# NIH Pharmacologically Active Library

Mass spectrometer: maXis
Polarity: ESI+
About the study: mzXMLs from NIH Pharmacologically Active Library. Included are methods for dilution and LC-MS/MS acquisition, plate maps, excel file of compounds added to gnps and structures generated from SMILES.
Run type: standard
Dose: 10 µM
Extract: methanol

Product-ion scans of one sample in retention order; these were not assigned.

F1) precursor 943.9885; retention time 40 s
132.983:19, 171.184:10, 193.080:35,
226.960:45, 398.123:4, 501.774:35,
581.771:41, 664.707:32, 679.646:25,
697.167:12, 764.633:15, 797.602:22,
806.718:29, 845.445:20, 930.546:11,
937.603:11, 943.989:100

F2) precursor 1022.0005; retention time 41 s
303.028:19, 481.278:29, 618.666:27,
634.780:32, 677.945:23, 777.650:13,
784.927:10, 793.717:23, 842.831:22,
857.252:21, 866.988:28, 870.232:29,
890.174:30, 894.853:28, 904.286:36,
919.800:13, 943.126:41, 943.988:100,
944.992:49, 945.991:35, 955.274:12,
989.973:28

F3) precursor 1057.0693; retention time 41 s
107.960:26, 136.075:45, 139.013:20,
140.071:23, 154.049:12, 204.014:12,
524.871:21, 573.690:28, 617.770:18,
699.671:12, 763.560:23, 769.219:29,
801.170:23, 814.260:20, 831.693:28,
868.284:36, 896.563:27, 923.625:18,
943.986:100, 944.985:15, 945.279:24,
946.289:13

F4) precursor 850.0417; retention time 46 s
256.968:46, 260.060:48, 274.922:44,
312.884:43, 319.944:37, 326.892:66,
348.959:42, 432.803:35, 471.162:44,
500.798:33, 502.814:42, 529.564:34,
572.013:37, 592.245:63, 602.695:48,
620.771:35, 675.993:33, 712.682:37,
760.318:51, 807.900:33, 808.008:100,
808.539:34

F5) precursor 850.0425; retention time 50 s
136.078:30, 175.993:39, 235.956:37,
290.109:34, 323.940:43, 425.890:37,
454.870:28, 543.960:28, 544.727:29,
563.965:38, 566.751:31, 612.832:36,
617.596:36, 626.721:41, 641.069:28,
693.969:31, 725.695:29, 763.730:26,
807.989:100, 808.403:34, 808.992:28,
810.005:41

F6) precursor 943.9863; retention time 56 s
51.046:28, 107.960:29, 288.927:29,
313.934:46, 374.804:43, 438.861:40,
509.485:51, 572.827:47, 573.356:27,
586.398:40, 598.821:51, 654.198:39,
678.691:37, 706.849:63, 744.024:30,
749.899:34, 768.628:31, 797.658:26,
839.644:41, 860.477:47, 934.551:49,
943.980:100

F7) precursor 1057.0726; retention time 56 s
136.069:22, 441.291:21, 463.194:21,
538.713:22, 732.639:20, 759.067:13,
788.885:20, 898.924:24, 908.653:15,
910.713:27, 922.010:18, 923.044:16,
943.992:100, 944.348:14, 944.984:24,
945.008:15, 945.020:22, 945.964:13,
991.927:19, 1001.951:13, 1005.987:19,
1039.943:16

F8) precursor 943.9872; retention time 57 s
132.985:25, 158.965:21, 224.096:34,
259.053:22, 291.963:20, 458.801:24,
485.808:21, 490.826:25, 523.813:26,
536.789:26, 582.635:22, 592.686:15,
592.739:27, 678.101:26, 687.739:30,
744.323:15, 755.808:28, 794.514:17,
797.164:31, 902.006:16, 925.610:17,
943.999:100

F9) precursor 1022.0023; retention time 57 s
317.904:9, 497.774:14, 515.659:14,
519.467:28, 528.447:26, 603.927:16,
619.765:8, 697.866:11, 704.132:17,
737.729:21, 828.028:12, 867.879:14,
872.435:17, 914.941:18, 934.661:22,
939.828:15, 941.354:20, 943.997:100,
944.984:24, 945.006:36, 945.567:13,
1006.253:13

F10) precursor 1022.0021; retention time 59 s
54.930:18, 101.113:10, 103.001:27,
105.076:3, 502.430:15, 598.715:26,
611.129:19, 682.716:12, 704.433:5,
844.039:23, 871.466:18, 926.949:7,
932.466:7, 938.133:15, 943.102:9,
943.713:5, 943.998:100, 944.875:6,
944.985:22, 945.524:14, 954.376:6

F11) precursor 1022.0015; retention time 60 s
247.200:5, 313.271:20, 353.020:43,
395.454:14, 402.787:29, 513.383:9,
594.674:37, 598.617:16, 617.740:25,
617.884:33, 619.072:22, 626.727:17,
727.621:22, 807.142:20, 943.963:91,
943.983:87, 943.995:100, 944.983:64,
945.040:32, 1003.312:22

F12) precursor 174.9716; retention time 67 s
96.023:58, 120.950:55, 138.954:41,
156.959:31, 157.957:33, 174.968:100

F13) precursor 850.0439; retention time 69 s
327.979:34, 339.939:36, 404.755:25,
459.782:5, 494.776:29, 517.070:38,
568.387:14, 574.787:28, 596.778:27,
599.879:22, 608.701:28, 654.280:27,
655.971:25, 675.972:40, 722.605:34,
807.996:100, 809.006:20, 809.983:20,
810.510:14

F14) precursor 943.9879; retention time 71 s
150.970:28, 470.562:30, 492.712:11,
534.818:24, 551.251:7, 559.836:21,
606.709:29, 611.725:23, 627.819:32,
648.976:24, 654.688:23, 659.673:13,
674.307:13, 677.982:23, 716.610:12,
776.768:8, 778.872:26, 943.996:100

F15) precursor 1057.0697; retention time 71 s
136.075:100, 137.076:24, 139.006:18,
479.111:7, 482.878:12, 537.999:8,
541.898:12, 574.783:19, 655.941:14,
681.656:9, 695.046:9, 729.713:7,
811.061:12, 820.640:9, 876.633:12,
943.987:29, 944.993:42, 945.072:14,
945.984:12, 993.973:9, 1037.923:17,
1043.915:7

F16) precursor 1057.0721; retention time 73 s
97.999:22, 136.072:100, 136.836:6,
177.017:26, 669.344:10, 670.833:16,
715.906:9, 719.660:7, 852.729:12,
880.006:11, 906.148:7, 926.161:5,
941.391:18, 943.978:54, 944.154:4,
944.251:6, 944.961:16, 945.024:18,
945.824:12, 945.989:9, 947.986:15,
951.734:9

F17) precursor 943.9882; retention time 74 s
329.007:27, 477.773:19, 539.754:14,
586.904:12, 586.938:37, 591.407:18,
609.084:10, 657.608:18, 710.627:17,
730.615:31, 739.487:3, 768.361:3,
789.964:17, 858.411:10, 922.996:19,
943.987:100

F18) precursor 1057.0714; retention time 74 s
127.003:54, 136.073:68, 158.967:44,
370.038:30, 435.893:45, 529.766:22,
549.695:26, 607.640:27, 612.187:25,
818.013:35, 860.944:26, 865.219:30,
883.653:26, 924.556:34, 943.939:61,
943.998:100, 944.906:22, 945.014:25,
945.389:25, 946.009:22, 1013.970:23,
1053.589:35

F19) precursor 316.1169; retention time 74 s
95.861:26, 103.054:30, 105.043:29,
117.056:26, 121.060:40, 126.002:32,
135.079:32, 135.121:34, 153.014:34,
154.014:34, 156.981:28, 168.088:25,
177.017:32, 180.024:32, 206.092:32,
239.134:30, 260.055:100, 261.062:45,
278.910:29, 280.841:26, 282.859:27,
299.907:25

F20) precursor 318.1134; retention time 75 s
110.871:27, 127.014:40, 135.119:31,
136.974:40, 153.016:36, 154.014:44,
160.071:30, 162.972:33, 188.057:37,
193.102:27, 229.021:35, 230.074:38,
238.110:35, 248.084:31, 258.051:42,
260.054:100, 260.082:34, 262.047:47,
288.116:27, 300.083:41, 301.083:28,
316.113:59

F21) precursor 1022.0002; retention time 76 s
101.003:49, 317.978:39, 410.090:23,
443.720:20, 524.793:42, 537.693:41,
555.750:26, 639.392:18, 715.325:36,
782.737:36, 826.643:23, 848.538:11,
857.048:25, 872.559:24, 908.588:28,
933.073:24, 943.981:100, 944.992:20,
951.145:13, 996.955:10, 1000.169:15,
1007.661:27

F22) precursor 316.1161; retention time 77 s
63.954:34, 91.053:36, 107.047:43,
118.072:33, 119.030:43, 123.076:37,
135.080:43, 136.088:33, 141.019:52,
149.102:38, 191.892:50, 194.088:35,
197.094:34, 206.884:35, 231.053:36,
252.078:41, 260.062:100, 261.059:68,
262.061:55, 270.079:34, 301.083:38,
316.119:69

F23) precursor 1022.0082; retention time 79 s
300.917:32, 316.655:24, 447.147:36,
503.309:34, 616.691:38, 628.741:19,
683.626:28, 716.704:14, 757.631:18,
777.632:23, 795.961:30, 805.587:22,
813.913:31, 943.584:24, 943.983:100,
944.979:45, 946.362:11, 964.486:10,
964.740:9

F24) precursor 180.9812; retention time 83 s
53.279:13, 97.967:100, 101.015:42,
113.962:39

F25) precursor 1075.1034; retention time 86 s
154.044:22, 154.096:100, 155.096:10,
157.075:40, 175.028:29, 341.319:4,
669.683:14, 688.866:20, 843.627:37,
894.852:20, 922.003:25, 997.959:27,
1071.964:18

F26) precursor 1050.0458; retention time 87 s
129.049:100, 136.073:26, 483.169:21,
609.997:21, 613.709:12, 674.792:18,
709.104:25, 725.710:18, 759.631:27,
825.892:29, 858.743:23, 908.556:29,
922.075:15, 1005.954:26

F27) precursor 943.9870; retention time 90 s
111.125:11, 226.960:25, 279.119:21,
292.889:3, 367.259:3, 515.817:24,
585.767:30, 653.053:17, 662.000:16,
678.702:24, 698.560:23, 702.806:15,
724.912:7, 728.894:3, 794.962:13,
823.892:18, 849.065:22, 902.030:17,
907.322:19, 921.980:18, 943.990:100

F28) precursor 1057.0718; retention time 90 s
115.102:16, 135.001:19, 136.068:77,
137.079:20, 138.085:27, 376.208:13,
450.901:22, 565.950:17, 693.676:17,
704.073:23, 704.718:22, 754.288:19,
794.771:18, 811.088:17, 828.801:11,
836.619:11, 938.236:13, 943.981:100,
944.783:13, 945.046:19, 957.237:11,
1027.917:19

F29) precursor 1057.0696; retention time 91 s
133.038:22, 135.003:23, 135.909:22,
136.070:54, 137.077:29, 156.948:25,
647.682:14, 705.521:13, 779.888:16,
780.549:12, 840.994:25, 880.012:14,
886.246:19, 895.240:18, 943.762:20,
943.988:100, 944.447:18, 944.994:63,
945.783:14, 957.748:17, 1039.930:17,
1048.890:15

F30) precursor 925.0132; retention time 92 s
167.949:3, 247.986:4, 319.938:3,
321.920:5, 339.925:5, 341.929:5,
432.831:3, 453.943:9, 453.975:4,
516.952:3, 523.950:4, 543.956:5,
545.953:5, 565.962:5, 677.982:12,
678.973:5, 789.984:13, 790.983:6,
791.991:4, 921.297:5, 922.010:100,
923.009:52

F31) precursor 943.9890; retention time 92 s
107.942:27, 466.172:23, 507.502:21,
520.130:26, 534.237:26, 538.760:17,
552.742:16, 578.716:21, 594.820:26,
603.712:16, 626.762:23, 662.051:20,
677.971:27, 717.696:31, 730.411:20,
789.976:15, 881.246:12, 901.994:18,
903.729:28, 908.780:30, 942.454:20,
943.990:100

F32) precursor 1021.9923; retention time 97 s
100.999:36, 103.058:14, 158.960:41,
410.969:12, 479.794:5, 641.729:26,
643.733:52, 671.673:24, 780.638:45,
908.030:36, 922.029:26, 929.508:30,
931.572:9, 937.474:17, 943.975:100,
944.996:75, 946.956:21

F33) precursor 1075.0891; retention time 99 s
78.027:33, 154.092:100, 155.104:25,
156.055:28, 157.046:35, 157.082:60,
159.055:16, 351.772:25, 678.972:30,
686.440:20, 687.213:32, 732.624:24,
741.215:7, 747.683:28, 817.669:4,
822.717:21, 839.755:39, 922.024:25

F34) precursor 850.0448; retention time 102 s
120.929:5, 175.980:45, 229.757:33,
261.187:10, 336.841:30, 376.297:19,
404.851:27, 413.268:49, 480.806:39,
485.781:27, 583.972:23, 594.655:18,
608.804:21, 648.732:26, 675.962:32,
695.990:34, 807.990:100, 808.437:16,
809.002:39, 809.213:12, 809.841:27

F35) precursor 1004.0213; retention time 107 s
103.905:4, 275.163:34, 283.164:41,
479.689:19, 526.751:42, 627.280:30,
712.628:23, 791.968:23, 831.766:49,
861.691:20, 902.018:23, 943.968:100,
944.957:29, 945.006:25

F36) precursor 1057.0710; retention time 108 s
134.964:23, 136.071:100, 137.074:8,
523.731:14, 646.877:7, 682.264:21,
696.667:11, 722.294:18, 743.845:12,
751.650:12, 762.938:7, 848.045:15,
870.801:17, 922.016:14, 926.973:11,
933.018:7, 943.984:86, 944.979:39,
946.026:11, 946.442:9, 951.414:7,
969.556:7

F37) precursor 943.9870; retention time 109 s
229.109:57, 315.764:100, 400.951:88,
413.851:38, 451.497:98, 455.163:63,
498.996:82, 515.867:59, 545.954:55,
547.699:21, 593.102:84, 627.789:52,
656.328:52, 704.375:84, 734.915:39,
744.719:84, 773.625:14, 826.774:57

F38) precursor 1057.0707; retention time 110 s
58.005:16, 136.076:42, 362.397:19,
471.827:26, 547.732:20, 635.688:20,
643.743:21, 678.634:18, 739.719:29,
754.561:14, 764.710:15, 784.603:14,
821.694:15, 840.659:13, 909.932:19,
941.513:29, 943.984:100, 944.056:43,
944.190:15, 944.993:28, 949.390:17,
956.074:14

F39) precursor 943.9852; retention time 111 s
276.816:11, 507.986:16, 550.755:15,
565.946:17, 568.473:4, 669.905:17,
712.719:8, 772.430:16, 800.652:18,
803.002:12, 812.302:7, 812.648:17,
847.838:10, 889.746:15, 943.995:100

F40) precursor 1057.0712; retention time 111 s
114.103:41, 135.049:47, 136.080:53,
137.073:51, 147.067:35, 419.968:22,
471.832:44, 659.810:30, 672.783:28,
679.838:34, 696.641:37, 697.608:29,
708.771:39, 759.907:38, 781.818:23,
866.068:25, 943.983:100, 945.013:31,
945.083:42, 945.988:34, 964.629:21,
1028.926:22

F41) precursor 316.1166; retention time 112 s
105.031:28, 119.082:25, 123.115:10,
126.043:19, 135.119:20, 142.023:34,
154.015:32, 163.110:31, 196.078:28,
197.086:36, 214.045:23, 217.026:21,
220.065:37, 228.895:23, 256.872:28,
257.220:23, 260.052:100, 262.057:34,
262.885:22, 263.060:13, 273.087:34,
316.119:28

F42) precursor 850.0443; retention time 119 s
264.780:5, 287.188:27, 321.273:34,
324.865:32, 431.934:32, 432.844:35,
470.000:19, 503.800:29, 531.242:16,
534.905:41, 558.785:26, 572.742:35,
606.723:54, 634.775:22, 655.961:22,
667.661:29, 675.987:27, 713.208:22,
807.998:100, 808.987:41, 809.042:28

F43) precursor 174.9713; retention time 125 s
88.933:45, 116.974:32, 138.954:100,
156.968:52, 158.962:31, 159.937:43

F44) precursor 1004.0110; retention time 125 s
328.353:5, 438.844:33, 444.731:32,
463.040:32, 473.775:48, 497.778:40,
598.783:33, 677.971:33, 717.681:30,
943.992:100, 944.998:29, 945.977:27

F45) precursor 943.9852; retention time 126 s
424.499:21, 441.296:14, 513.118:16,
515.822:16, 630.795:17, 638.793:12,
654.677:17, 659.826:7, 666.695:13,
668.181:11, 672.716:8, 688.679:11,
692.676:6, 788.606:9, 810.369:15,
842.589:7, 882.051:17, 908.216:11,
943.996:100

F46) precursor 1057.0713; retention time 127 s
136.071:53, 140.066:27, 156.181:15,
189.055:28, 358.871:20, 373.419:12,
573.834:27, 602.837:13, 642.764:19,
676.961:27, 700.666:21, 743.351:9,
789.640:18, 836.608:10, 898.233:19,
943.980:100, 944.833:12, 944.996:21,
945.024:20, 945.163:7, 945.964:28,
958.458:19

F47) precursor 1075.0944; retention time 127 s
111.936:4, 154.090:100, 156.089:31,
170.991:28, 173.014:22, 349.826:8,
350.888:4, 424.329:4, 534.744:34,
591.649:20, 669.684:29, 679.543:11,
692.885:11, 731.654:39, 737.962:20,
739.671:20, 854.736:25, 944.007:17,
1035.033:30

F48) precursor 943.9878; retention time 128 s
95.010:29, 167.030:29, 267.947:4,
495.822:35, 498.493:10, 524.647:18,
533.566:50, 534.794:32, 591.262:14,
609.924:21, 615.733:13, 622.776:43,
625.845:27, 635.924:24, 690.701:29,
694.342:30, 707.696:27, 709.534:29,
832.163:11, 902.987:15, 943.994:100

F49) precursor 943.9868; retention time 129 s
345.869:39, 403.658:15, 415.468:32,
438.832:33, 517.880:15, 541.146:26,
545.954:17, 574.782:21, 575.169:26,
589.897:21, 594.795:17, 621.089:9,
623.681:25, 691.439:24, 718.480:20,
746.572:14, 795.933:18, 800.725:13,
855.987:12, 896.550:16, 941.598:20,
943.986:100

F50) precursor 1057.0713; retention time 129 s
114.109:17, 136.074:43, 154.079:11,
281.953:8, 497.498:11, 525.117:12,
526.764:18, 535.259:16, 652.666:12,
695.764:12, 743.378:11, 749.871:17,
771.190:9, 778.898:13, 916.560:9,
943.822:9, 943.999:100, 944.978:16,
945.988:12, 952.544:9, 1021.940:10,
1038.922:9

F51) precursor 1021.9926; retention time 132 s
491.214:23, 602.592:5, 634.704:28,
650.902:37, 680.875:37, 691.742:41,
724.671:27, 752.025:14, 802.860:44,
819.561:31, 944.007:100, 945.002:30,
946.049:23

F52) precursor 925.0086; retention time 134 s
133.976:2, 176.027:3, 195.251:3,
228.908:3, 247.931:4, 321.933:3,
339.939:3, 341.930:3, 350.954:3,
545.953:3, 565.960:2, 592.544:3,
677.974:10, 678.059:3, 678.965:3,
789.991:16, 790.963:3, 791.014:3,
921.693:3, 921.822:4, 922.010:100,
923.011:27

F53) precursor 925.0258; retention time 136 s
245.934:5, 250.913:5, 319.965:4,
321.932:9, 330.956:5, 357.047:5,
433.942:10, 453.950:10, 543.956:5,
545.956:7, 565.962:9, 586.932:6,
677.971:20, 678.964:6, 757.844:4,
789.987:18, 790.997:8, 791.099:5,
921.544:4, 922.007:100, 923.011:31,
925.030:4

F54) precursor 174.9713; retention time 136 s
114.094:43, 121.947:51, 138.948:76,
156.961:100, 167.029:31, 174.973:14

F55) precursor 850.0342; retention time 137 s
355.061:60, 367.000:53, 424.806:32,
426.765:36, 433.312:36, 542.420:55,
549.769:35, 557.487:5, 619.056:31,
635.943:29, 650.628:31, 664.788:33,
675.966:48, 694.026:29, 702.093:32,
718.848:30, 804.796:29, 808.018:100,
808.527:13, 814.032:18

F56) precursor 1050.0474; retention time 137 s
114.101:31, 129.056:100, 132.114:31,
290.893:38, 448.878:45, 671.667:23,
740.823:44, 746.020:5, 752.178:5,
888.504:47, 921.985:34, 943.984:29,
945.945:27, 962.311:36, 1005.983:29,
1006.940:36

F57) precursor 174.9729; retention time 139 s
106.990:100, 107.034:12, 124.048:43,
138.949:36, 156.962:96

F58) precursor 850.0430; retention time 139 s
133.983:26, 175.985:15, 198.788:5,
336.884:8, 339.927:20, 348.710:3,
450.837:17, 471.961:16, 493.227:22,
495.861:10, 626.756:12, 641.996:10,
675.847:31, 675.953:17, 693.985:10,
802.984:8, 807.992:100, 809.046:22,
809.993:7, 810.226:6, 811.359:12

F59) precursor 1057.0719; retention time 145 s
114.101:21, 136.048:23, 136.075:91,
137.069:24, 297.152:20, 334.802:13,
502.737:27, 604.709:15, 641.729:10,
653.744:13, 689.206:17, 749.223:20,
861.936:18, 905.566:20, 943.991:100,
944.992:16, 945.994:14, 949.444:19,
949.744:13, 1012.822:18, 1021.761:11,
1039.929:14

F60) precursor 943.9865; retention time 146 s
158.965:74, 445.310:83, 480.487:85,
516.803:49, 581.886:72, 610.760:40,
655.639:51, 675.734:68, 677.168:68,
678.977:70, 707.542:72, 716.720:43,
778.710:100, 821.603:49, 836.664:55,
848.804:64

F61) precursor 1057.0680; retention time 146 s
68.034:27, 114.099:20, 136.071:100,
154.077:28, 304.738:15, 431.855:17,
467.118:22, 508.282:22, 565.969:24,
640.761:20, 684.725:19, 704.734:18,
709.672:19, 733.690:25, 910.304:15,
943.992:95, 944.116:17, 944.957:16,
945.007:34, 945.969:19, 946.031:19,
968.744:15

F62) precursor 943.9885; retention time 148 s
360.928:18, 418.838:19, 442.496:5,
460.495:22, 507.502:17, 509.872:21,
527.121:15, 550.741:17, 713.027:20,
733.685:13, 744.659:11, 747.612:17,
770.776:20, 785.629:17, 790.977:18,
802.410:15, 814.618:17, 819.556:25,
881.595:14, 901.982:15, 934.527:16,
943.998:100

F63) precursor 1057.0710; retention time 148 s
114.099:21, 132.985:16, 134.961:17,
136.073:100, 137.072:20, 329.228:13,
471.771:11, 510.879:16, 568.724:13,
587.753:14, 627.803:15, 724.672:14,
815.322:15, 861.984:11, 882.003:12,
942.637:20, 943.992:69, 944.110:14,
944.996:61, 945.044:20, 993.953:13,
995.943:11
